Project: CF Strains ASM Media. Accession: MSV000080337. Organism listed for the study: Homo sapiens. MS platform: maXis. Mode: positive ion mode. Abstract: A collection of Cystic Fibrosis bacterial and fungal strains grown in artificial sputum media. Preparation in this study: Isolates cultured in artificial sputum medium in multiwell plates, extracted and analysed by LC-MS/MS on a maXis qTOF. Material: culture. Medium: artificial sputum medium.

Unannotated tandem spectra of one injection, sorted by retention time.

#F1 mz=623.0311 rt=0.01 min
peak_mz: [623.0294, 540.0052, 477.9893, 558.0154, 393.9691, 475.9901, 455.9901, 415.9760, 413.9753, 290.9275, 541.0023, 351.9560, 494.0021, 519.9993, 411.9738, 269.9359, 289.9413, 416.9560, 478.9929, 559.0202, 476.9957, 394.9685]
int: [100, 69, 40, 29, 19, 17, 16, 13, 10, 9, 9, 8, 8, 8, 8, 8, 7, 7, 7, 7, 6, 6]

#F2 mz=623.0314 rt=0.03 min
peak_mz: [540.0046, 623.0338, 558.0152, 393.9697, 477.9868, 413.9755, 455.9856, 475.9961, 415.9686, 541.0044, 311.9520, 371.9743, 269.9351, 457.9811, 353.9554, 331.9517, 245.9365, 351.9568, 602.0126, 394.9698, 294.9384, 478.9867]
int: [100, 85, 43, 34, 29, 22, 21, 18, 14, 9, 9, 9, 9, 9, 8, 8, 8, 8, 7, 7, 7, 6]

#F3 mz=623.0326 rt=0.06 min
peak_mz: [623.0287, 540.0081, 475.9945, 477.9872, 558.0230, 455.9888, 541.0052, 331.9472, 393.9702, 415.9743, 416.9551, 413.9739, 248.9776, 289.9395, 290.9283, 457.9859, 477.0029, 520.0090, 347.9600, 478.9868, 243.9350, 247.9312]
int: [100, 89, 30, 28, 23, 20, 17, 16, 14, 12, 11, 11, 9, 8, 7, 7, 7, 7, 6, 6, 6, 6]

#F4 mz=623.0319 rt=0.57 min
peak_mz: [540.0059, 623.0314, 558.0151, 477.9879, 475.9947, 455.9865, 393.9650, 331.9560, 413.9787, 415.9765, 541.0054, 353.9554, 125.9901, 411.9861, 351.9586, 289.9430, 373.9605, 621.0267, 416.9710, 167.9991, 349.9644, 186.9564]
int: [100, 87, 43, 34, 33, 29, 25, 21, 19, 15, 14, 11, 10, 10, 10, 8, 8, 8, 8, 8, 7, 7]

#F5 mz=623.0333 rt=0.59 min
peak_mz: [623.0313, 540.0056, 477.9911, 558.0143, 413.9769, 393.9673, 475.9902, 415.9662, 125.9912, 455.9841, 287.9474, 289.9431, 478.9840, 269.9372, 331.9506, 541.0100, 540.0759, 456.9778, 353.9560, 457.9819, 351.9616, 416.9638]
int: [100, 58, 37, 26, 21, 19, 18, 16, 12, 11, 11, 10, 10, 10, 10, 8, 8, 7, 7, 7, 6, 6]

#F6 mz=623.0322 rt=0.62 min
peak_mz: [623.0330, 540.0065, 477.9881, 393.9696, 558.0168, 415.9714, 475.9917, 455.9871, 541.0095, 411.9837, 413.9761, 351.9598, 457.9821, 291.9394, 349.9685, 478.9804, 352.9470, 395.9658, 542.0059, 226.9795, 331.9590, 373.9574]
int: [100, 76, 39, 25, 21, 21, 19, 17, 16, 11, 11, 10, 9, 7, 6, 6, 5, 5, 5, 5, 5, 5]

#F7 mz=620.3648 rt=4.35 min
peak_mz: [540.0084, 477.9915, 558.0187, 455.9838, 475.9900, 457.9634, 411.9710, 269.9397, 349.9586, 376.1773, 393.9712, 229.1266, 559.0087, 541.9994, 371.9607, 479.0085, 453.2495, 336.9419, 395.9743, 413.9673, 415.9702, 169.9576]
int: [100, 41, 30, 27, 20, 13, 13, 12, 12, 12, 11, 11, 11, 11, 10, 10, 9, 9, 9, 9, 9, 9]

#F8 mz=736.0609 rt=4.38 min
peak_mz: [644.0026, 115.0337, 646.0073, 645.0144, 679.1269, 187.1442, 124.0816, 258.1060, 84.0823, 244.0864, 261.0398, 644.9801, 106.0610, 605.6557, 420.9815, 429.0098, 534.9585, 622.0318, 508.9549, 678.6504, 392.2603, 649.0272]
int: [100, 30, 23, 21, 16, 15, 15, 14, 13, 13, 13, 13, 12, 12, 12, 12, 12, 12, 11, 11, 11, 10]

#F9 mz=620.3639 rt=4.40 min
peak_mz: [540.0079, 558.0196, 477.9902, 475.9834, 413.9664, 393.9722, 414.9599, 455.9861, 541.0002, 125.9901, 415.9686, 478.9896, 291.9388, 536.9332, 534.7290, 165.0079, 457.9751, 352.9286, 467.3318, 494.0465, 602.0262, 539.9362]
int: [100, 29, 27, 25, 17, 15, 14, 13, 10, 10, 9, 9, 8, 8, 8, 8, 8, 8, 8, 8, 8, 8]

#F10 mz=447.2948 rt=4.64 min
peak_mz: [447.2911, 402.1977, 362.9620, 285.0132, 133.0585, 245.0725, 253.1926, 243.1902, 268.9621, 262.8807, 245.1223, 251.0903, 190.9658, 445.2648, 230.9781, 188.9617, 136.0563, 149.0065, 176.0525, 313.9790, 327.0108, 136.0748]
int: [100, 12, 11, 11, 11, 11, 10, 10, 10, 9, 9, 9, 9, 9, 8, 8, 8, 8, 8, 8, 8, 8]

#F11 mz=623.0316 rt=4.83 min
peak_mz: [623.0300, 540.0061, 477.9861, 393.9705, 558.0101, 455.9870, 415.9730, 331.9537, 475.9943, 309.9536, 125.9890, 351.9553, 373.9663, 396.9515, 413.9757, 291.9367, 411.9825, 457.9893, 353.9472, 478.9943, 540.0786, 271.9335]
int: [100, 67, 27, 24, 20, 20, 14, 11, 11, 8, 7, 7, 7, 7, 7, 7, 7, 6, 6, 6, 6, 6]

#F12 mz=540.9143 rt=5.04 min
peak_mz: [379.0305, 381.0309, 352.9468, 540.9130, 354.9424, 153.0019, 210.0649, 380.0355, 382.0356, 444.9245, 202.9499, 200.9517, 538.9178, 144.1733, 153.0444, 381.0712, 99.0441, 185.0722, 356.3748, 109.1102, 182.0778, 203.9587]
int: [100, 75, 71, 61, 42, 37, 34, 29, 26, 25, 24, 21, 18, 17, 15, 15, 14, 13, 13, 13, 12, 12]

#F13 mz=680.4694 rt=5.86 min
peak_mz: [680.4626, 292.3624, 233.1612, 143.9396, 477.2246, 183.1545, 453.1953, 285.1906, 437.1555, 281.9836, 548.3104, 119.0863, 548.9949, 263.1543, 287.0805, 300.2015, 450.8948, 452.2509, 151.0112, 505.7936, 190.1861, 567.1924]
int: [100, 53, 40, 36, 34, 33, 33, 32, 32, 30, 30, 29, 29, 29, 29, 29, 29, 29, 28, 28, 27, 26]

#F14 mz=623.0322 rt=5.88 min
peak_mz: [623.0310, 540.0041, 455.9855, 477.9870, 558.0145, 393.9762, 289.9434, 478.9946, 475.9903, 331.9498, 413.9765, 415.9702, 247.9319, 269.9354, 274.9402, 292.9178, 395.9514, 456.9744, 309.9687, 151.1225, 620.9160, 621.3751]
int: [100, 77, 40, 37, 26, 20, 16, 16, 14, 12, 12, 11, 9, 9, 8, 8, 8, 8, 8, 8, 7, 7]

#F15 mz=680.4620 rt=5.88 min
peak_mz: [680.4566, 437.1932, 175.1277, 355.0404, 117.9933, 439.1947, 147.0352, 383.2455, 588.9916, 207.1310, 549.0090, 590.1307, 603.0170, 442.1994, 530.7920, 448.7657, 565.1005, 595.9885, 651.0497, 678.3814, 211.9510, 272.0186]
int: [100, 44, 33, 33, 33, 30, 27, 27, 27, 26, 25, 25, 25, 24, 24, 22, 22, 22, 22, 22, 22, 21]

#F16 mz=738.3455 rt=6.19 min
peak_mz: [437.1922, 438.1978, 324.1449, 135.0237, 566.4727, 115.0364, 325.1434, 396.1637, 85.0824, 328.1686, 355.2836, 266.9504, 247.0676, 432.9674, 261.9559, 524.0258, 441.7560, 674.5961, 646.0575, 537.8266, 597.7802, 334.2029]
int: [100, 24, 18, 7, 6, 6, 6, 6, 6, 6, 6, 5, 5, 5, 5, 5, 5, 5, 5, 5, 5, 5]

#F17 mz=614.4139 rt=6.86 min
peak_mz: [319.2229, 320.2269, 348.9242, 318.9118, 371.1501, 140.1443, 87.0466, 372.2961, 464.7143, 434.9517, 259.1613, 197.9847, 319.1675, 321.1416, 318.0710, 520.2745, 203.1281, 553.0974, 315.2128, 411.1087, 245.2341, 484.1200]
int: [100, 21, 13, 12, 12, 10, 10, 10, 9, 9, 9, 9, 9, 9, 8, 8, 8, 8, 8, 8, 7, 7]

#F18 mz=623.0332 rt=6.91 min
peak_mz: [623.0303, 540.0056, 558.0140, 477.9898, 393.9711, 415.9753, 455.9773, 475.9909, 411.9799, 541.0057, 540.0657, 333.9491, 289.9441, 559.0121, 395.9751, 394.9776, 351.9579, 620.8175, 349.9494, 207.9499, 291.9446, 265.9529]
int: [100, 81, 36, 27, 21, 21, 18, 18, 14, 14, 12, 11, 11, 11, 11, 10, 10, 9, 9, 9, 8, 8]

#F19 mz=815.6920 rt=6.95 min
peak_mz: [184.0725, 195.0558, 499.1679, 135.0332, 342.2133, 185.1672, 555.0065, 228.9611, 675.6198, 227.0850, 281.1466, 322.2112, 463.2199, 674.6281, 341.1771, 374.3240, 199.1360, 489.0752, 413.1387, 463.2883, 627.0004, 676.9536]
int: [100, 13, 13, 13, 12, 12, 11, 11, 11, 11, 11, 10, 10, 10, 10, 10, 10, 10, 9, 9, 9, 9]

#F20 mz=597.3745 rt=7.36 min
peak_mz: [319.2231, 595.3889, 301.1413, 320.2330, 320.3162, 321.2411, 595.2671, 129.1008, 271.1446, 311.3149, 443.0494, 261.9632, 367.2279, 243.0881, 136.9297, 493.8797, 127.0379, 297.0658, 135.0819, 302.1586, 353.1970, 371.1660]
int: [100, 57, 37, 14, 11, 10, 10, 10, 10, 9, 9, 9, 9, 9, 8, 8, 8, 8, 8, 8, 8, 8]

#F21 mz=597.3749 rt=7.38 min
peak_mz: [319.2243, 595.3854, 301.1396, 320.2271, 302.1365, 303.1577, 321.2344, 555.2646, 226.1336, 376.2191, 341.2010, 382.3360, 175.1385, 270.6994, 353.2043, 116.0709, 170.8297, 517.2278, 175.0859, 372.2082, 203.1141, 301.0948]
int: [100, 18, 16, 12, 9, 6, 6, 6, 5, 5, 5, 4, 4, 4, 4, 4, 4, 4, 4, 4, 4, 4]

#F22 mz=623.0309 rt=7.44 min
peak_mz: [623.0300, 540.0020, 477.9872, 558.0183, 393.9710, 415.9673, 475.9919, 331.9537, 413.9778, 186.9651, 541.0148, 373.9614, 602.0162, 371.9615, 354.0179, 455.9930, 267.9429, 289.9407, 559.0212, 269.9288, 248.9785, 311.9432]
int: [100, 98, 32, 27, 25, 25, 16, 15, 12, 12, 11, 11, 10, 10, 9, 9, 9, 8, 8, 8, 7, 7]

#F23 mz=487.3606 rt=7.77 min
peak_mz: [487.3621, 343.2168, 143.1034, 184.0754, 315.1867, 109.1000, 190.9733, 142.9418, 148.0079, 374.2269, 151.1149, 232.1541, 246.9174, 281.1692, 293.1374, 190.0624, 223.0849, 325.2004, 485.3923, 307.0072, 350.1051, 365.2366]
int: [100, 25, 16, 15, 14, 13, 12, 11, 11, 11, 11, 11, 10, 10, 10, 10, 10, 10, 10, 9, 8, 8]

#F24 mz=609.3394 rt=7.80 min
peak_mz: [609.3396, 309.1392, 311.1241, 591.4149, 309.2091, 541.0395, 324.2869, 427.1131, 177.1192, 321.2447, 341.2386, 437.2047, 602.2985, 321.2259, 313.1295, 349.2613, 587.0045, 182.1145, 349.2910, 149.0764, 311.2609, 457.1503]
int: [100, 12, 11, 11, 11, 10, 10, 10, 10, 10, 9, 9, 9, 9, 8, 8, 8, 8, 8, 8, 8, 8]

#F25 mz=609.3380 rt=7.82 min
peak_mz: [609.3392, 373.0292, 590.4744, 321.2460, 365.1428, 244.1086, 290.2083, 157.0422, 329.2217, 273.1086, 258.1639, 334.9745, 371.8130, 566.6204, 170.0795, 562.6006, 311.2490, 312.2587, 132.9805, 322.2471, 389.2351, 237.8289]
int: [100, 15, 15, 14, 13, 12, 12, 12, 12, 11, 11, 11, 11, 11, 10, 10, 10, 10, 10, 10, 10, 10]

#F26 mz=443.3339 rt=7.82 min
peak_mz: [443.3323, 283.2657, 300.3156, 373.2365, 197.1716, 415.1657, 197.0209, 281.1267, 340.3180, 291.0658, 381.2171, 121.1038, 142.9520, 441.4227, 383.2187, 341.3315, 327.3009, 386.2093, 428.3067, 181.1265, 284.2585, 371.1694]
int: [100, 23, 17, 16, 15, 15, 13, 13, 13, 13, 13, 13, 13, 12, 12, 12, 11, 11, 11, 11, 10, 10]

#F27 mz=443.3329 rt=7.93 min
peak_mz: [443.3315, 356.7428, 310.8686, 286.1515, 108.0479, 164.9822, 157.0818, 132.9826, 283.2568, 356.2249, 261.1201, 123.1114, 212.1390, 331.2224, 333.1463, 264.2582, 357.1484, 341.3162, 441.5347, 399.2163, 168.0760, 437.9080]
int: [100, 13, 12, 12, 11, 10, 10, 10, 10, 9, 9, 9, 9, 8, 8, 7, 7, 6, 6, 6, 5, 5]

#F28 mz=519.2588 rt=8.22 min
peak_mz: [519.2574, 243.1310, 334.1634, 403.3623, 285.1338, 479.6948, 364.1667, 134.0049, 141.0943, 363.1707, 433.2948, 263.2029, 251.0485, 293.9555, 307.1021, 474.8048, 290.8791, 125.0246, 516.3550, 275.2612, 352.9834, 403.3064]
int: [100, 20, 19, 19, 18, 18, 17, 17, 17, 17, 16, 16, 15, 15, 15, 15, 14, 13, 13, 13, 13, 13]

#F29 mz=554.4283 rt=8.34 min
peak_mz: [299.1979, 497.2894, 340.3173, 300.1955, 284.2686, 341.3251, 283.2640, 255.1290, 194.1242, 217.1312, 255.9998, 301.1971, 495.2911, 151.0299, 177.1065, 500.8618, 356.3194, 324.1734, 390.8999, 441.2307, 268.1607, 491.2805]
int: [100, 27, 22, 15, 14, 14, 13, 13, 13, 12, 12, 12, 12, 11, 11, 11, 11, 11, 11, 11, 10, 10]

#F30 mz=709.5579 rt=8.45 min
peak_mz: [353.2667, 379.2840, 380.2887, 579.4492, 145.0532, 593.3902, 264.2617, 282.3410, 638.4709, 300.8150, 566.4827, 239.0381, 124.1127, 535.8558, 379.3676, 351.2608, 374.9549, 415.1896, 473.1730, 367.3604, 371.2647, 524.3267]
int: [100, 90, 20, 14, 12, 12, 11, 11, 11, 10, 10, 10, 10, 10, 10, 9, 9, 9, 9, 9, 9, 9]

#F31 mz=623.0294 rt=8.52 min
peak_mz: [623.0315, 540.0072, 477.9884, 558.0149, 393.9768, 289.9418, 415.9697, 478.9832, 333.9433, 455.9830, 411.9846, 540.9995, 559.0096, 331.9532, 245.9360, 475.9902, 413.9834, 311.9556, 353.9567, 435.9838, 351.9644, 368.3560]
int: [100, 83, 42, 38, 35, 24, 24, 21, 21, 21, 19, 17, 16, 15, 15, 14, 13, 11, 11, 11, 10, 10]

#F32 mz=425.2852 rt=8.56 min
peak_mz: [425.2852, 302.0677, 184.9822, 210.9276, 111.0754, 97.0678, 135.0816, 293.1582, 282.1705, 191.1138, 390.0271, 184.0743, 306.2593, 155.0059, 245.0533, 136.0699, 247.1365, 88.0434, 197.0792, 125.0534, 282.9290, 331.2261]
int: [100, 6, 6, 6, 5, 5, 5, 5, 5, 4, 4, 4, 4, 4, 4, 4, 4, 4, 4, 4, 4, 4]

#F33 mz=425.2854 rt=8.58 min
peak_mz: [425.2859, 85.1024, 185.0991, 136.1184, 372.2490, 421.2827, 277.3157, 175.1352, 237.1083, 289.9264, 211.1410, 264.2643, 184.0754, 203.1757, 399.3031, 410.4348, 170.9122, 422.2544, 167.1132, 326.3019, 376.3102, 379.1306]
int: [100, 9, 8, 8, 8, 7, 7, 6, 6, 6, 6, 6, 6, 5, 5, 5, 5, 5, 5, 5, 5, 5]

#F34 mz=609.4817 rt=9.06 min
peak_mz: [327.2274, 328.2307, 496.2937, 329.2362, 327.2877, 197.1633, 287.1551, 172.1052, 176.0367, 188.0840, 399.3005, 214.1187, 455.3303, 167.1087, 496.4981, 353.2340, 452.2305, 318.7523, 343.2036, 607.4013, 264.7405, 347.2962]
int: [100, 24, 12, 10, 9, 9, 8, 8, 8, 7, 7, 7, 7, 7, 7, 7, 7, 7, 7, 7, 6, 6]

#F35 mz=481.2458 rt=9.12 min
peak_mz: [481.2457, 275.0825, 121.0685, 395.6966, 90.0543, 365.2330, 378.2643, 425.1779, 157.0792, 193.0559, 97.0638, 196.0840, 248.9019, 132.9802, 356.3371, 426.1900, 123.0385, 192.2254, 275.1254, 311.2891, 284.2544, 184.8909]
int: [100, 17, 14, 12, 11, 11, 11, 11, 10, 10, 10, 10, 9, 9, 9, 9, 9, 9, 9, 9, 8, 8]

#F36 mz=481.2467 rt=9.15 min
peak_mz: [481.2460, 425.1882, 100.0914, 383.6924, 258.9367, 275.0857, 295.1489, 193.0918, 194.1318, 226.2195, 88.0769, 253.1538, 294.0707, 157.0816, 321.2084, 352.2397, 426.2179, 441.2845, 235.0466, 405.1959, 91.0531, 256.2662]
int: [100, 13, 11, 10, 9, 9, 9, 8, 8, 8, 8, 8, 8, 7, 7, 7, 7, 7, 7, 7, 7, 7]

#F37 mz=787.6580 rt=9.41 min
peak_mz: [184.0730, 311.2938, 647.6074, 103.8554, 259.1738, 133.0881, 252.2725, 100.0180, 216.0658, 621.3923, 324.7959, 151.1469, 363.2984, 127.1451, 166.0589, 129.0462, 451.3338, 670.5852, 690.6375, 111.1173, 195.1666, 260.0482]
int: [100, 17, 16, 12, 12, 11, 11, 10, 10, 10, 10, 10, 10, 9, 9, 9, 9, 9, 9, 9, 9, 9]

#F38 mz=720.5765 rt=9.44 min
peak_mz: [184.0716, 577.5137, 185.0799, 718.4567, 578.5186, 702.9774, 684.4272, 179.0748, 136.0701, 135.1094, 314.2817, 489.3697, 108.0894, 579.5526, 189.0666, 308.2284, 305.1556, 143.0563, 267.2790, 88.0379, 171.7922, 282.2816]
int: [100, 31, 27, 22, 21, 19, 18, 15, 15, 14, 14, 14, 13, 13, 13, 13, 13, 13, 12, 12, 12, 12]

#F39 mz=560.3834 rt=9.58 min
peak_mz: [560.3907, 448.2629, 236.1204, 197.0798, 459.2780, 139.0446, 315.2329, 253.0841, 545.3759, 49.9267, 135.0813, 195.0607, 501.3716, 215.1955, 237.0836, 437.3125, 181.1232, 184.8854, 427.7663, 265.2637, 538.3699, 403.1534]
int: [100, 31, 20, 20, 19, 17, 17, 16, 15, 15, 15, 15, 15, 14, 14, 14, 14, 14, 14, 13, 13, 12]

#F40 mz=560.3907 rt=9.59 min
peak_mz: [560.3853, 448.2656, 236.1315, 500.3647, 181.0846, 391.1992, 334.1196, 402.2170, 501.3800, 276.1173, 403.2080, 336.1431, 196.8087, 372.6564, 151.0810, 320.1447, 184.8831, 150.0735, 446.2845, 133.0904, 174.0979, 515.2972]
int: [100, 37, 29, 28, 21, 19, 19, 18, 18, 18, 16, 16, 15, 15, 15, 14, 14, 13, 13, 13, 13, 13]

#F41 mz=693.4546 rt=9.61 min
peak_mz: [693.4503, 505.3468, 227.1241, 691.5073, 437.2158, 353.2383, 171.1005, 551.4948, 597.3669, 109.1001, 126.0579, 147.1073, 455.9147, 438.2240, 691.4489, 450.3289, 239.2530, 368.3551, 506.3550, 293.2057, 211.0930, 465.0006]
int: [100, 29, 17, 13, 12, 11, 9, 9, 8, 8, 8, 8, 8, 7, 7, 7, 7, 7, 7, 7, 7, 7]

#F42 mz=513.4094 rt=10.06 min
peak_mz: [513.4102, 256.2649, 283.2631, 401.2238, 308.8244, 381.8058, 457.2920, 132.1012, 284.3379, 251.1554, 137.1337, 225.8755, 168.0988, 191.0199, 321.2794, 336.9517, 379.0529, 336.7912, 371.1871, 121.1011, 205.1553, 335.3298]
int: [100, 19, 12, 9, 9, 9, 9, 8, 8, 8, 8, 8, 7, 7, 7, 7, 7, 7, 7, 7, 6, 6]

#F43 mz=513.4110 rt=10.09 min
peak_mz: [513.4141, 256.2626, 283.2563, 457.2885, 256.0756, 434.0768, 98.0634, 363.8708, 381.7933, 219.1773, 375.7673, 226.1450, 102.0863, 133.0950, 275.0993, 265.1412, 319.1173, 489.7958, 182.0906, 228.2725, 470.4092, 143.0656]
int: [100, 11, 10, 10, 8, 8, 8, 8, 8, 7, 7, 7, 7, 7, 6, 6, 6, 6, 6, 6, 6, 6]

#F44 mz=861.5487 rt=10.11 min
peak_mz: [415.1776, 471.2384, 527.2991, 563.2291, 472.2494, 637.2895, 582.2454, 675.3658, 581.2416, 416.1779, 620.2896, 731.4182, 528.3028, 474.2275, 473.2406, 619.2960, 621.3035, 163.1079, 675.4140, 732.4194, 861.5583, 68.0561]
int: [100, 62, 56, 38, 38, 33, 29, 28, 27, 27, 27, 27, 22, 21, 17, 16, 15, 14, 14, 14, 13, 13]

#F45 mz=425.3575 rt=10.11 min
peak_mz: [425.3565, 186.1878, 243.1272, 170.1101, 168.1736, 341.2495, 192.9729, 207.1820, 193.0834, 203.1104, 396.2026, 167.1080, 141.1789, 156.1412, 357.1440, 419.6562, 374.1229, 339.2950, 321.1656, 192.0324, 358.2005, 368.0228]
int: [100, 9, 8, 8, 7, 7, 7, 7, 7, 6, 6, 6, 6, 6, 6, 6, 5, 5, 5, 5, 5, 4]

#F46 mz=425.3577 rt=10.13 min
peak_mz: [425.3559, 123.1153, 306.2686, 307.2330, 95.0849, 282.2863, 113.0975, 315.2571, 353.4151, 381.2539, 423.3203, 242.9997, 339.1552, 200.0730, 227.8724, 405.1949, 213.0570, 184.8823, 194.0954, 409.2828, 273.0808, 280.2027]
int: [100, 13, 13, 13, 11, 11, 10, 10, 10, 10, 10, 8, 8, 8, 7, 7, 7, 7, 7, 7, 6, 6]

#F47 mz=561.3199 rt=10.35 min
peak_mz: [282.2777, 310.3091, 559.3826, 559.5141, 363.1695, 309.3203, 307.1073, 327.3330, 419.2365, 364.1683, 299.2982, 363.2149, 90.9792, 281.2976, 475.3009, 311.3382, 365.1785, 503.5333, 258.1058, 308.0974, 429.2441, 515.3188]
int: [100, 80, 61, 40, 38, 37, 34, 30, 30, 29, 27, 25, 21, 19, 18, 17, 16, 16, 15, 15, 15, 15]

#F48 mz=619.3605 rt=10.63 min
peak_mz: [540.0011, 457.9791, 558.0229, 476.0042, 477.9862, 455.9868, 331.9594, 393.9712, 413.9810, 264.2677, 541.0093, 411.9906, 417.2650, 354.9384, 352.0381, 559.0114, 617.5220, 204.9662, 478.4664, 309.9679, 371.1451, 415.9712]
int: [100, 34, 28, 25, 23, 22, 19, 17, 16, 15, 15, 14, 13, 13, 12, 12, 12, 12, 12, 12, 12, 12]

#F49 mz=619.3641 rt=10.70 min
peak_mz: [540.0015, 477.9899, 619.3621, 475.9958, 558.0131, 393.9696, 540.1320, 264.2710, 415.9794, 455.9822, 540.9949, 274.9201, 332.9272, 457.9876, 414.0137, 495.9990, 574.3660, 281.3151, 271.9255, 348.9111, 289.9365, 125.9874]
int: [100, 60, 50, 46, 38, 27, 27, 25, 25, 24, 23, 22, 21, 21, 20, 20, 19, 18, 18, 17, 17, 17]

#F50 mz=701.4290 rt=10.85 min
peak_mz: [701.4298, 184.0766, 264.2648, 107.9696, 263.1773, 340.9755, 373.7823, 699.4649, 452.2897, 223.0947, 698.4526, 114.0664, 157.1245, 265.2666, 115.0729, 60.0356, 261.1688, 230.9721, 410.1342, 563.5131, 698.9556, 371.1580]
int: [100, 32, 31, 18, 18, 16, 16, 16, 15, 15, 15, 14, 14, 14, 14, 13, 13, 13, 13, 13, 13, 13]

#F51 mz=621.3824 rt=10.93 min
peak_mz: [540.0063, 619.3658, 553.3917, 476.0056, 621.3878, 125.9914, 477.9865, 455.9796, 541.0212, 558.0224, 413.9669, 313.1765, 618.5848, 264.2662, 349.9639, 255.9809, 564.0168, 251.2544, 352.9407, 429.3405, 268.9786, 199.1307]
int: [100, 55, 47, 46, 45, 44, 41, 33, 33, 31, 28, 28, 25, 24, 23, 22, 22, 21, 21, 20, 20, 20]

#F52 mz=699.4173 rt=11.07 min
peak_mz: [699.4142, 645.3552, 173.1548, 291.2179, 124.1126, 203.1307, 312.2793, 107.0172, 184.0757, 369.1532, 471.3410, 472.9781, 109.0981, 131.1618, 196.9815, 684.0261, 242.8457, 198.8497, 493.0128, 695.1295, 187.0762, 622.3824]
int: [100, 21, 13, 12, 12, 11, 11, 11, 11, 11, 11, 11, 10, 10, 10, 10, 9, 9, 9, 9, 9, 9]

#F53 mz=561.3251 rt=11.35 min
peak_mz: [561.3235, 559.3864, 559.5138, 511.1754, 515.3149, 98.0689, 115.0744, 557.3715, 436.9129, 282.2937, 292.1472, 500.1832, 190.1031, 167.0667, 206.8899, 145.0263, 466.2948, 547.4197, 225.8783, 501.4644, 282.2677, 268.9933]
int: [100, 34, 27, 17, 17, 15, 15, 14, 14, 14, 14, 13, 13, 12, 12, 12, 12, 12, 11, 11, 11, 11]

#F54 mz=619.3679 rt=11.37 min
peak_mz: [619.3642, 540.0056, 477.9847, 455.9984, 352.9471, 393.9677, 455.9816, 500.6916, 249.9255, 397.0147, 270.9767, 535.2847, 218.9124, 559.3694, 311.9420, 586.5812, 246.9770, 291.8593, 348.7008, 350.9428, 326.3417, 353.9501]
int: [100, 97, 43, 25, 23, 21, 20, 20, 19, 19, 18, 18, 17, 17, 16, 16, 16, 16, 16, 16, 15, 15]

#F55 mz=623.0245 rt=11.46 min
peak_mz: [623.0264, 539.9985, 477.9814, 495.2614, 415.9751, 621.4003, 620.3763, 608.3951, 559.0049, 353.9481, 475.9905, 551.3262, 619.3776, 558.0117, 607.3857, 231.1177, 351.0220, 455.9238, 167.9972, 329.1967, 541.0091, 189.0484]
int: [100, 88, 50, 48, 39, 37, 32, 32, 31, 30, 29, 28, 28, 27, 24, 24, 23, 23, 22, 22, 22, 21]

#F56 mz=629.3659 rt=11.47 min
peak_mz: [629.3657, 390.3536, 585.3784, 626.3113, 551.3168, 279.0778, 355.0822, 501.3150, 612.3419, 263.1230, 371.0852, 216.9144, 265.0451, 318.1069, 500.9857, 558.4720, 173.0226, 369.9105, 560.3810, 400.2821, 465.4000, 627.5768]
int: [100, 16, 14, 14, 13, 13, 12, 12, 12, 11, 11, 11, 11, 11, 10, 10, 10, 10, 10, 9, 9, 9]

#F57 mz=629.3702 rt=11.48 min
peak_mz: [629.3707, 184.8880, 627.6155, 99.0796, 87.0407, 497.2492, 336.8203, 237.1019, 265.1940, 317.2149, 311.1554, 399.1360, 294.9164, 381.2777, 513.2411, 367.1422, 386.1375, 117.0921, 152.0644, 536.9914, 372.4098, 440.2063]
int: [100, 20, 20, 18, 17, 15, 15, 14, 14, 14, 13, 13, 13, 13, 13, 12, 12, 12, 12, 12, 11, 11]

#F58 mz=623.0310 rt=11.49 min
peak_mz: [623.0328, 540.0063, 496.2592, 551.3139, 439.2029, 495.2630, 455.9918, 440.1921, 621.4086, 371.1574, 496.2914, 548.3509, 353.9615, 145.0169, 619.3689, 620.3646, 117.0555, 311.2816, 475.9793, 478.9697, 537.0190, 439.2934]
int: [100, 79, 36, 23, 22, 22, 21, 20, 20, 20, 20, 20, 18, 18, 16, 16, 16, 16, 15, 15, 15, 15]

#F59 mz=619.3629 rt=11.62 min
peak_mz: [619.3648, 540.0137, 416.9439, 477.9831, 573.3620, 353.9584, 617.3090, 351.9611, 266.9920, 264.2713, 327.3365, 616.5881, 347.0278, 617.8179, 204.9645, 207.1303, 274.9271, 539.7495, 493.9873, 535.0167, 609.6968, 117.9886]
int: [100, 64, 49, 47, 45, 39, 39, 36, 32, 31, 31, 31, 31, 31, 30, 30, 30, 30, 29, 29, 29, 29]

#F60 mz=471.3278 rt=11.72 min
peak_mz: [471.3265, 207.1017, 227.1919, 469.3745, 322.9704, 443.1389, 101.0562, 320.9301, 166.0943, 411.3207, 360.9368, 332.2316, 269.8613, 385.2393, 408.8288, 198.0930, 287.1638, 469.3047, 216.9251, 406.9539, 273.2486, 278.7904]
int: [100, 17, 16, 16, 16, 16, 16, 15, 15, 15, 14, 14, 14, 14, 13, 12, 12, 11, 11, 11, 10, 10]

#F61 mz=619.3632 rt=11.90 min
peak_mz: [619.3627, 540.0112, 558.0157, 573.3649, 455.9988, 477.9912, 87.0426, 285.9531, 617.4625, 617.5712, 415.9683, 305.2332, 289.9363, 445.1334, 125.9908, 184.9664, 264.2577, 275.0987, 348.0843, 187.0948, 183.0599, 242.2940]
int: [100, 95, 42, 38, 36, 29, 29, 27, 25, 25, 25, 24, 23, 23, 22, 22, 22, 22, 22, 21, 20, 20]

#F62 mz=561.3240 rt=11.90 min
peak_mz: [561.3217, 559.3743, 559.5120, 109.0937, 203.1047, 278.2366, 123.1133, 227.1231, 546.4673, 438.1942, 558.5037, 386.8996, 233.0756, 431.1195, 197.0760, 283.2863, 517.3159, 559.5588, 135.1205, 177.0238, 184.8934, 521.3387]
int: [100, 73, 32, 20, 19, 19, 18, 18, 18, 18, 18, 17, 17, 17, 17, 17, 17, 16, 15, 15, 15, 14]

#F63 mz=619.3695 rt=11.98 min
peak_mz: [619.3646, 540.0093, 413.9653, 478.0550, 455.9980, 186.9687, 242.2808, 291.2217, 353.9478, 223.8196, 477.9928, 558.0190, 99.9903, 125.9957, 247.9845, 355.8015, 457.2890, 476.0360, 554.9691, 198.1778, 478.9698, 194.0908]
int: [100, 81, 36, 32, 32, 31, 31, 30, 30, 29, 29, 29, 28, 27, 27, 26, 26, 26, 26, 25, 25, 24]
